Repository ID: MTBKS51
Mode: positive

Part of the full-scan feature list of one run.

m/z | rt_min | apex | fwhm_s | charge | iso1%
427.305 | 17.45 | 3.4e1 | 3 | - | -
551.528 | 17.46 | 1.2e2 | 9 | - | -
495.452 | 17.46 | 1.1e2 | 4 | - | -
533.472 | 17.46 | 1.1e2 | 13 | - | -
453.412 | 17.46 | 9.4e1 | 6 | - | -
499.398 | 17.46 | 9.1e1 | 17 | - | -
627.539 | 17.46 | 8.7e1 | 6 | - | -
541.441 | 17.46 | 8.5e1 | 8 | - | -
617.482 | 17.46 | 7.1e1 | 4 | - | -
381.317 | 17.46 | 5.9e1 | 4 | - | -
773.253 | 17.46 | 5.7e1 | 9 | - | -
367.314 | 17.46 | 5.3e1 | 5 | - | -
406.331 | 17.46 | 4.7e1 | 5 | - | -
507.464 | 17.47 | 1.1e2 | 3 | - | -
654.586 | 17.47 | 9.9e1 | 7 | - | -
530.447 | 17.47 | 9.6e1 | 2 | - | -
466.416 | 17.47 | 9.1e1 | 6 | - | -
712.627 | 17.47 | 8.7e1 | 12 | - | -
322.295 | 17.47 | 5.1e1 | 7 | - | -
702.222 | 17.47 | 4.4e1 | 5 | - | -
777.567 | 17.48 | 1.0e2 | 5 | - | -
399.311 | 17.48 | 7.9e1 | 9 | - | -
516.435 | 17.48 | 7.6e1 | 5 | - | -
512.523 | 17.48 | 6.7e1 | 4 | - | -
786.631 | 17.48 | 6.6e1 | 5 | - | -
624.526 | 17.48 | 6.2e1 | 7 | - | -
420.344 | 17.48 | 5.8e1 | 8 | - | -
704.707 | 17.48 | 5.4e1 | 11 | - | -
467.343 | 17.48 | 3.3e1 | 6 | - | -
630.589 | 17.49 | 1.1e2 | 6 | - | -
545.474 | 17.49 | 1.0e2 | 11 | - | -
793.558 | 17.49 | 8.5e1 | 7 | - | -
368.307 | 17.49 | 6.7e1 | 9 | - | -
778.586 | 17.49 | 6.2e1 | 4 | - | -
745.589 | 17.49 | 5.9e1 | 4 | - | -
688.207 | 17.50 | 1.1e2 | 8 | - | -
481.439 | 17.50 | 1.0e2 | 23 | - | -
593.569 | 17.50 | 9.7e1 | 11 | - | -
504.438 | 17.50 | 9.5e1 | 4 | - | -
102.090 | 17.50 | 7.0e1 | 14 | - | -
676.671 | 17.50 | 6.9e1 | 6 | - | -
686.659 | 17.50 | 5.7e1 | 4 | - | -
734.553 | 17.50 | 5.7e1 | 7 | - | -
402.291 | 17.50 | 5.6e1 | 7 | - | -
392.298 | 17.50 | 4.7e1 | 8 | - | -
583.607 | 17.50 | 4.4e1 | 5 | - | -
762.220 | 17.50 | 3.6e1 | 4 | - | -
664.660 | 17.50 | 1.0e2 | 5 | - | -
478.429 | 17.50 | 9.8e1 | 8 | - | -
613.519 | 17.50 | 9.6e1 | 4 | - | -
466.424 | 17.50 | 9.2e1 | 10 | - | -
489.416 | 17.50 | 8.0e1 | 3 | - | -
567.566 | 17.50 | 6.6e1 | 8 | - | -
711.609 | 17.50 | 5.3e1 | 8 | - | -
523.490 | 17.51 | 1.2e2 | 10 | - | -
621.594 | 17.51 | 1.1e2 | 6 | - | -
670.584 | 17.51 | 1.1e2 | 5 | - | -
480.438 | 17.51 | 1.0e2 | 7 | - | -
733.562 | 17.51 | 1.0e2 | 8 | - | -
533.481 | 17.51 | 1.0e2 | 8 | - | -
631.547 | 17.51 | 9.8e1 | 4 | - | -
518.453 | 17.51 | 9.7e1 | 4 | - | -
689.524 | 17.51 | 9.6e1 | 5 | - | -
495.459 | 17.51 | 9.6e1 | 13 | - | -
610.624 | 17.51 | 9.5e1 | 5 | - | -
540.549 | 17.51 | 8.5e1 | 3 | 1 | 57
609.613 | 17.51 | 6.9e1 | 3 | - | -
667.544 | 17.51 | 6.5e1 | 4 | - | -
749.524 | 17.51 | 5.8e1 | 6 | - | -
755.619 | 17.51 | 5.5e1 | 4 | - | -
470.464 | 17.51 | 4.9e1 | 13 | - | -
789.627 | 17.51 | 4.1e1 | 12 | - | -
487.383 | 17.52 | 1.2e2 | 9 | - | -
558.484 | 17.52 | 1.0e2 | 4 | - | -
489.340 | 17.52 | 9.7e1 | 5 | - | -
714.604 | 17.52 | 8.9e1 | 4 | - | -
655.550 | 17.52 | 8.0e1 | 4 | - | -
744.596 | 17.52 | 5.8e1 | 4 | - | -
716.548 | 17.52 | 4.8e1 | 6 | - | -
706.526 | 17.52 | 4.5e1 | 5 | - | -
536.173 | 17.52 | 3.9e1 | 4 | - | -
555.580 | 17.52 | 3.8e1 | 4 | - | -
506.458 | 17.53 | 1.1e2 | 4 | - | -
699.602 | 17.53 | 1.0e2 | 10 | - | -
654.575 | 17.53 | 1.0e2 | 17 | - | -
450.393 | 17.53 | 7.9e1 | 16 | - | -
652.669 | 17.53 | 7.0e1 | 6 | - | -
567.457 | 17.53 | 6.5e1 | 7 | - | -
474.391 | 17.53 | 5.7e1 | 5 | - | -
511.390 | 17.53 | 5.0e1 | 3 | - | -
336.300 | 17.53 | 4.5e1 | 8 | - | -
735.558 | 17.53 | 4.1e1 | 6 | - | -
512.416 | 17.54 | 1.2e2 | 9 | - | -
441.364 | 17.54 | 1.2e2 | 7 | - | -
535.492 | 17.54 | 1.1e2 | 7 | - | -
645.505 | 17.54 | 1.1e2 | 5 | - | -
561.502 | 17.54 | 1.0e2 | 4 | - | -
569.476 | 17.54 | 8.4e1 | 4 | - | -
746.573 | 17.54 | 7.6e1 | 4 | - | -
393.321 | 17.54 | 7.3e1 | 7 | - | -
697.591 | 17.54 | 7.0e1 | 4 | - | -
661.505 | 17.54 | 6.6e1 | 6 | - | -
647.610 | 17.54 | 6.4e1 | 4 | - | -
673.538 | 17.54 | 6.3e1 | 4 | - | -
383.336 | 17.54 | 5.4e1 | 18 | - | -
651.662 | 17.54 | 4.7e1 | 6 | - | -
603.529 | 17.55 | 1.2e2 | 14 | - | -
611.521 | 17.55 | 1.1e2 | 7 | - | -
674.650 | 17.55 | 1.0e2 | 4 | - | -
712.620 | 17.55 | 9.3e1 | 5 | - | -
435.366 | 17.55 | 6.3e1 | 10 | - | -
644.496 | 17.55 | 6.2e1 | 3 | - | -
358.269 | 17.55 | 3.7e1 | 4 | - | -
463.401 | 17.56 | 1.2e2 | 6 | - | -
521.474 | 17.56 | 1.2e2 | 10 | - | -
648.631 | 17.56 | 1.1e2 | 4 | - | -
605.573 | 17.56 | 1.1e2 | 6 | - | -
616.469 | 17.56 | 9.7e1 | 9 | - | -
530.453 | 17.56 | 9.4e1 | 7 | - | -
668.592 | 17.56 | 8.6e1 | 7 | - | -
678.691 | 17.56 | 7.2e1 | 11 | - | -
789.615 | 17.56 | 3.8e1 | 5 | - | -
686.598 | 17.56 | 1.2e2 | 5 | - | -
545.465 | 17.56 | 1.1e2 | 6 | - | -
455.389 | 17.56 | 1.1e2 | 9 | - | -
579.563 | 17.56 | 1.0e2 | 6 | - | -
583.477 | 17.56 | 9.2e1 | 5 | - | -
619.588 | 17.56 | 8.7e1 | 12 | - | -
626.534 | 17.56 | 8.4e1 | 4 | - | -
655.563 | 17.56 | 8.0e1 | 6 | - | -
705.532 | 17.56 | 6.9e1 | 5 | - | -
433.345 | 17.56 | 6.9e1 | 3 | - | -
394.341 | 17.56 | 6.3e1 | 5 | - | -
420.349 | 17.56 | 6.3e1 | 13 | - | -
652.681 | 17.56 | 6.1e1 | 8 | - | -
702.678 | 17.56 | 5.2e1 | 5 | - | -
777.595 | 17.56 | 5.2e1 | 5 | - | -
556.577 | 17.56 | 4.0e1 | 3 | - | -
497.373 | 17.56 | 3.6e1 | 3 | - | -
577.531 | 17.57 | 1.2e2 | 5 | - | -
616.578 | 17.57 | 1.0e2 | 10 | - | -
596.612 | 17.57 | 9.3e1 | 5 | - | -
476.416 | 17.57 | 7.1e1 | 7 | - | -
581.483 | 17.57 | 7.0e1 | 4 | - | -
436.387 | 17.57 | 5.8e1 | 4 | - | -
322.298 | 17.57 | 5.0e1 | 4 | - | -
368.303 | 17.57 | 4.5e1 | 4 | - | -
790.592 | 17.57 | 4.3e1 | 5 | - | -
472.375 | 17.57 | 3.8e1 | 5 | - | -
612.179 | 17.57 | 3.4e1 | 5 | - | -
999.293 | 17.57 | 3.3e1 | 5 | - | -
587.500 | 17.58 | 1.2e2 | 3 | - | -
701.589 | 17.58 | 9.1e1 | 5 | - | -
644.595 | 17.58 | 9.1e1 | 9 | - | -
726.623 | 17.58 | 8.6e1 | 10 | - | -
379.309 | 17.58 | 7.9e1 | 3 | - | -
217.107 | 17.58 | 7.8e1 | 5 | - | -
696.604 | 17.58 | 7.2e1 | 13 | - | -
664.466 | 17.58 | 4.4e1 | 6 | - | -
527.533 | 17.58 | 3.9e1 | 4 | - | -
574.524 | 17.59 | 1.2e2 | 3 | - | -
510.495 | 17.59 | 1.1e2 | 2 | - | -
559.482 | 17.59 | 1.1e2 | 13 | - | -
461.376 | 17.59 | 9.3e1 | 3 | - | -
437.380 | 17.59 | 9.2e1 | 8 | - | -
394.347 | 17.59 | 6.2e1 | 4 | - | -
541.553 | 17.59 | 4.2e1 | 5 | - | -
259.154 | 17.59 | 3.8e1 | 4 | - | -
427.307 | 17.59 | 3.7e1 | 6 | - | -
465.406 | 17.60 | 1.1e2 | 10 | - | -
447.365 | 17.60 | 1.0e2 | 6 | - | -
699.586 | 17.60 | 8.8e1 | 6 | - | -
525.516 | 17.60 | 7.4e1 | 4 | - | -
703.553 | 17.60 | 7.2e1 | 3 | - | -
498.496 | 17.60 | 6.8e1 | 9 | - | -
354.283 | 17.60 | 5.0e1 | 3 | - | -
523.863 | 17.60 | 4.9e1 | 13 | - | -
446.319 | 17.60 | 4.8e1 | 3 | - | -
444.345 | 17.60 | 4.7e1 | 2 | - | -
182.189 | 17.60 | 4.3e1 | 5 | - | -
998.297 | 17.60 | 4.2e1 | 5 | - | -
716.697 | 17.60 | 3.7e1 | 6 | - | -
1000.303 | 17.60 | 3.6e1 | 6 | - | -
739.599 | 17.60 | 3.2e1 | 5 | - | -
464.417 | 17.61 | 1.1e2 | 8 | - | -
555.461 | 17.61 | 7.8e1 | 9 | - | -
215.126 | 17.61 | 7.1e1 | 28 | - | -
471.367 | 17.61 | 7.1e1 | 18 | - | -
448.389 | 17.61 | 6.2e1 | 7 | - | -
232.015 | 17.61 | 4.7e1 | 6 | - | -
217.106 | 17.61 | 1.2e2 | 4 | - | -
621.606 | 17.61 | 9.7e1 | 6 | - | -
425.373 | 17.61 | 8.6e1 | 18 | - | -
462.393 | 17.61 | 6.5e1 | 7 | - | -
415.306 | 17.62 | 1.0e2 | 14 | - | -
452.407 | 17.62 | 9.0e1 | 2 | - | -
575.416 | 17.62 | 8.2e1 | 4 | - | -
533.369 | 17.63 | 1.1e2 | 11 | - | -
443.333 | 17.63 | 1.1e2 | 26 | - | -
441.349 | 17.63 | 9.4e1 | 4 | - | -
663.473 | 17.63 | 8.0e1 | 11 | - | -
467.422 | 17.63 | 8.0e1 | 3 | - | -
645.503 | 17.63 | 7.0e1 | 6 | - | -
525.417 | 17.63 | 5.6e1 | 6 | - | -
484.486 | 17.63 | 4.4e1 | 5 | - | -
327.252 | 17.63 | 4.2e1 | 7 | - | -
406.331 | 17.63 | 4.0e1 | 8 | - | -
429.317 | 17.64 | 1.2e2 | 24 | - | -
313.235 | 17.64 | 9.0e1 | 32 | - | -
661.498 | 17.64 | 7.5e1 | 7 | - | -
671.535 | 17.64 | 7.1e1 | 6 | - | -
610.193 | 17.64 | 5.8e1 | 7 | - | -
775.241 | 17.64 | 4.4e1 | 4 | - | -
686.569 | 17.65 | 1.1e2 | 4 | - | -
494.453 | 17.65 | 1.1e2 | 4 | - | -
599.518 | 17.65 | 9.7e1 | 5 | - | -
627.540 | 17.65 | 9.0e1 | 10 | - | -
691.513 | 17.65 | 7.4e1 | 5 | - | -
595.495 | 17.65 | 7.0e1 | 5 | - | -
751.528 | 17.65 | 6.7e1 | 11 | - | -
500.404 | 17.65 | 5.7e1 | 5 | - | -
553.438 | 17.65 | 5.6e1 | 4 | - | -
403.305 | 17.65 | 5.3e1 | 8 | - | -
359.234 | 17.65 | 5.2e1 | 7 | - | -
795.556 | 17.65 | 4.4e1 | 4 | - | -
331.206 | 17.65 | 4.4e1 | 9 | - | -
758.596 | 17.65 | 4.2e1 | 5 | - | -
554.562 | 17.66 | 1.0e2 | 14 | - | -
437.375 | 17.66 | 6.0e1 | 4 | - | -
761.595 | 17.66 | 5.6e1 | 4 | - | -
777.575 | 17.66 | 5.2e1 | 4 | - | -
723.600 | 17.66 | 5.0e1 | 9 | - | -
555.555 | 17.66 | 4.5e1 | 4 | - | -
718.716 | 17.66 | 4.4e1 | 6 | - | -
523.482 | 17.67 | 1.2e2 | 9 | - | -
537.505 | 17.67 | 1.2e2 | 10 | - | -
646.619 | 17.67 | 1.1e2 | 9 | - | -
612.523 | 17.67 | 1.1e2 | 5 | - | -
568.578 | 17.67 | 9.8e1 | 5 | - | -
544.477 | 17.67 | 9.2e1 | 7 | - | -
676.661 | 17.67 | 8.9e1 | 4 | - | -
409.350 | 17.67 | 7.8e1 | 10 | - | -
781.197 | 17.67 | 7.0e1 | 3 | - | -
663.649 | 17.67 | 5.8e1 | 5 | - | -
751.546 | 17.67 | 5.8e1 | 5 | - | -
773.254 | 17.67 | 4.7e1 | 7 | - | -
788.619 | 17.67 | 4.1e1 | 6 | - | -
570.607 | 17.67 | 3.5e1 | 5 | - | -
561.504 | 17.67 | 1.0e2 | 4 | - | -
792.251 | 17.67 | 9.1e1 | 4 | - | -
682.596 | 17.67 | 6.4e1 | 4 | - | -
774.233 | 17.67 | 4.8e1 | 8 | - | -
760.601 | 17.67 | 4.8e1 | 7 | - | -
625.653 | 17.67 | 4.6e1 | 7 | - | -
684.601 | 17.68 | 1.1e2 | 4 | - | -
599.509 | 17.68 | 1.1e2 | 6 | - | -
589.526 | 17.68 | 1.0e2 | 3 | - | -
408.356 | 17.68 | 8.8e1 | 18 | - | -
701.577 | 17.68 | 8.4e1 | 8 | - | -
568.470 | 17.68 | 7.7e1 | 4 | - | -
685.208 | 17.68 | 7.2e1 | 8 | - | -
688.539 | 17.68 | 6.4e1 | 4 | - | -
498.507 | 17.68 | 5.6e1 | 4 | - | -
645.613 | 17.68 | 5.2e1 | 7 | - | -
416.317 | 17.68 | 3.6e1 | 4 | - | -
582.584 | 17.69 | 1.2e2 | 11 | - | -
558.482 | 17.69 | 1.0e2 | 6 | - | -
687.592 | 17.69 | 8.1e1 | 3 | - | -
657.558 | 17.69 | 7.9e1 | 6 | - | -
619.449 | 17.69 | 6.8e1 | 6 | - | -
422.369 | 17.69 | 6.8e1 | 2 | - | -
448.379 | 17.69 | 6.3e1 | 5 | - | -
336.294 | 17.69 | 5.3e1 | 9 | - | -
549.343 | 17.69 | 4.5e1 | 3 | - | -
653.657 | 17.69 | 4.4e1 | 4 | - | -
257.138 | 17.69 | 3.6e1 | 5 | - | -
327.247 | 17.69 | 3.2e1 | 8 | - | -
662.647 | 17.70 | 1.1e2 | 14 | - | -
429.318 | 17.70 | 1.1e2 | 6 | - | -
544.465 | 17.70 | 1.0e2 | 7 | - | -
492.445 | 17.70 | 9.9e1 | 8 | - | -
415.300 | 17.70 | 9.3e1 | 7 | - | -
391.291 | 17.70 | 8.8e1 | 6 | - | -
431.332 | 17.70 | 8.0e1 | 7 | - | -
511.411 | 17.70 | 7.8e1 | 7 | - | -
669.567 | 17.70 | 7.0e1 | 5 | - | -
690.681 | 17.70 | 6.4e1 | 6 | - | -
367.317 | 17.70 | 5.2e1 | 12 | - | -
413.273 | 17.70 | 4.4e1 | 10 | - | -
793.566 | 17.70 | 3.7e1 | 6 | - | -
648.633 | 17.71 | 1.2e2 | 8 | - | -
545.470 | 17.71 | 1.2e2 | 6 | - | -
493.442 | 17.71 | 1.2e2 | 21 | - | -
521.470 | 17.71 | 1.2e2 | 5 | - | -
610.626 | 17.71 | 1.1e2 | 13 | - | -
644.603 | 17.71 | 8.8e1 | 3 | - | -
673.547 | 17.71 | 7.2e1 | 5 | - | -
554.459 | 17.71 | 5.8e1 | 4 | - | -
259.156 | 17.71 | 4.0e1 | 4 | - | -
427.399 | 17.71 | 3.8e1 | 6 | - | -
587.510 | 17.72 | 1.2e2 | 10 | - | -
495.449 | 17.72 | 1.2e2 | 7 | - | -
684.586 | 17.72 | 1.1e2 | 6 | - | -
530.452 | 17.72 | 1.0e2 | 5 | - | -
577.541 | 17.72 | 1.0e2 | 9 | - | -
421.350 | 17.72 | 1.0e2 | 15 | - | -
660.638 | 17.72 | 9.6e1 | 16 | - | -
423.359 | 17.72 | 9.3e1 | 12 | - | -
516.433 | 17.72 | 9.0e1 | 7 | - | -
688.664 | 17.72 | 7.7e1 | 11 | - | -
525.409 | 17.72 | 5.7e1 | 6 | - | -
663.675 | 17.72 | 4.6e1 | 4 | - | -
456.446 | 17.72 | 4.3e1 | 5 | - | -
773.609 | 17.72 | 3.9e1 | 6 | - | -
540.542 | 17.72 | 1.1e2 | 10 | - | -
624.630 | 17.72 | 1.1e2 | 4 | - | -
583.486 | 17.72 | 9.8e1 | 6 | - | -
664.659 | 17.72 | 9.3e1 | 7 | - | -
526.536 | 17.72 | 9.2e1 | 10 | - | -
476.410 | 17.72 | 9.1e1 | 7 | - | -
676.668 | 17.72 | 8.8e1 | 7 | - | -
658.627 | 17.72 | 8.5e1 | 6 | 1 | 40
394.337 | 17.72 | 7.4e1 | 6 | - | -
610.187 | 17.72 | 7.4e1 | 9 | - | -
672.639 | 17.72 | 7.0e1 | 5 | - | -
713.604 | 17.72 | 6.5e1 | 4 | - | -
500.416 | 17.72 | 6.4e1 | 4 | - | -
745.591 | 17.72 | 6.1e1 | 7 | - | -
731.576 | 17.72 | 5.7e1 | 4 | - | -
383.330 | 17.72 | 5.7e1 | 5 | - | -
505.445 | 17.73 | 1.2e2 | 5 | - | -
593.568 | 17.73 | 1.2e2 | 6 | - | -
616.577 | 17.73 | 1.2e2 | 5 | - | -
451.398 | 17.73 | 1.1e2 | 19 | - | -
559.490 | 17.73 | 1.1e2 | 3 | - | -
492.439 | 17.73 | 9.8e1 | 6 | - | -
539.525 | 17.73 | 9.7e1 | 5 | - | -
541.448 | 17.73 | 9.7e1 | 9 | - | -
703.570 | 17.73 | 9.7e1 | 3 | - | -
526.527 | 17.73 | 9.2e1 | 10 | - | -
502.420 | 17.73 | 8.9e1 | 14 | - | -
611.520 | 17.73 | 8.7e1 | 4 | - | -
686.560 | 17.73 | 8.7e1 | 5 | - | -
569.475 | 17.73 | 8.4e1 | 10 | - | -
488.409 | 17.73 | 7.7e1 | 11 | - | -
581.584 | 17.73 | 7.3e1 | 5 | - | -
358.269 | 17.73 | 3.9e1 | 5 | - | -
409.355 | 17.74 | 8.2e1 | 6 | - | -
744.584 | 17.74 | 6.0e1 | 10 | - | -
719.564 | 17.74 | 5.8e1 | 5 | - | -
434.367 | 17.74 | 5.6e1 | 7 | - | -
679.692 | 17.74 | 3.9e1 | 6 | - | -
839.613 | 17.74 | 3.9e1 | 6 | - | -
503.428 | 17.75 | 1.2e2 | 18 | - | -
547.490 | 17.75 | 1.2e2 | 12 | - | -
217.104 | 17.75 | 1.1e2 | 8 | - | -
419.333 | 17.75 | 1.1e2 | 9 | - | -
447.358 | 17.75 | 1.1e2 | 6 | - | -
461.384 | 17.75 | 1.1e2 | 10 | - | -
467.419 | 17.75 | 1.0e2 | 8 | - | -
453.411 | 17.75 | 1.0e2 | 7 | - | -
568.583 | 17.75 | 9.6e1 | 3 | - | -
495.458 | 17.75 | 9.4e1 | 4 | - | -
504.441 | 17.75 | 9.2e1 | 13 | - | -
433.351 | 17.75 | 8.8e1 | 12 | - | -
664.670 | 17.75 | 7.7e1 | 5 | - | -
371.280 | 17.75 | 7.2e1 | 7 | - | -
715.594 | 17.75 | 6.8e1 | 6 | - | -
686.211 | 17.75 | 6.3e1 | 4 | - | -
554.447 | 17.75 | 5.8e1 | 3 | - | -
680.710 | 17.75 | 4.9e1 | 7 | - | -
693.697 | 17.75 | 3.3e1 | 4 | - | -
646.620 | 17.76 | 1.2e2 | 5 | - | -
702.551 | 17.76 | 1.2e2 | 6 | - | -
477.412 | 17.76 | 1.1e2 | 31 | - | -
501.414 | 17.76 | 1.1e2 | 8 | - | -
480.443 | 17.76 | 1.1e2 | 12 | - | -
443.340 | 17.76 | 1.0e2 | 5 | - | -
558.488 | 17.76 | 1.0e2 | 6 | - | -
653.554 | 17.76 | 9.6e1 | 5 | - | -
439.394 | 17.76 | 9.4e1 | 24 | - | -
644.612 | 17.76 | 9.0e1 | 3 | - | -
322.296 | 17.76 | 8.9e1 | 9 | - | -
616.474 | 17.76 | 8.3e1 | 3 | - | -
379.307 | 17.76 | 8.0e1 | 10 | - | -
462.396 | 17.76 | 8.0e1 | 10 | - | -
716.565 | 17.76 | 7.2e1 | 6 | - | -
747.564 | 17.76 | 6.5e1 | 5 | - | -
749.555 | 17.76 | 6.0e1 | 3 | - | -
523.492 | 17.77 | 1.2e2 | 9 | - | -
584.490 | 17.77 | 1.1e2 | 5 | - | -
407.334 | 17.77 | 9.4e1 | 13 | - | -
624.643 | 17.77 | 8.9e1 | 9 | - | -
555.456 | 17.77 | 8.6e1 | 6 | - | -
435.366 | 17.77 | 8.6e1 | 9 | - | -
393.315 | 17.77 | 7.4e1 | 5 | - | -
567.460 | 17.77 | 7.3e1 | 3 | - | -
436.381 | 17.77 | 6.8e1 | 8 | - | -
422.356 | 17.77 | 6.7e1 | 4 | - | -
697.593 | 17.77 | 6.7e1 | 3 | - | -
